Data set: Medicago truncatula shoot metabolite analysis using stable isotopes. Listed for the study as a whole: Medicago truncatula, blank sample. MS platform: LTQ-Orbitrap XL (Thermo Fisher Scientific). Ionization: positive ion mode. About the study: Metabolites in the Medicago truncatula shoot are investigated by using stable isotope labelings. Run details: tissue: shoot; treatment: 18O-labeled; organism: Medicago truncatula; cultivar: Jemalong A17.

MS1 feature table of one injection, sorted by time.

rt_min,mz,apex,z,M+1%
25.00,653.283,4.3e5,1,39
25.00,652.281,2.9e5,2,74
25.00,1261.599,2.9e5,1,75
25.00,1284.638,2.5e5,1,57
25.00,651.279,2.1e5,2,57
25.00,1282.634,1.9e5,1,60
25.00,1280.629,1.2e5,1,77
25.00,1259.594,1.2e5,1,62
25.00,650.277,1.1e5,2,59
25.03,943.505,1.6e5,1,47
25.03,941.501,1.2e5,1,57
25.03,571.285,1.1e5,-,-
25.11,1397.649,6.9e5,1,67
25.11,718.302,6.4e5,2,69
25.11,1133.564,5.9e5,1,59
25.11,603.214,5.4e5,1,24
25.11,1395.645,3.6e5,1,73
25.11,717.300,3.2e5,2,70
25.11,1131.560,3.1e5,1,60
25.11,1416.680,2.6e5,1,59
25.11,867.299,2.5e5,1,33
25.11,457.230,1.7e5,-,-
25.11,1414.676,1.7e5,1,71
25.11,716.298,1.6e5,2,56
25.11,1075.548,1.6e5,1,57
25.11,1393.641,1.5e5,1,79
25.11,1152.595,1.4e5,1,62
25.11,1073.543,1.4e5,1,49
25.11,1129.556,1.2e5,1,61
25.11,587.262,1.1e5,2,59
25.11,1150.591,1.1e5,-,-
25.11,1412.671,1.1e5,1,66
25.11,586.259,1.1e5,2,64
25.11,548.227,1.1e5,-,-
25.19,1284.587,4.1e5,1,61
25.19,833.192,2.7e5,1,46
25.19,1003.475,2.1e5,-,-
25.19,989.460,2.1e5,-,-
25.19,857.418,1.8e5,-,-
25.22,523.264,5.8e5,1,26
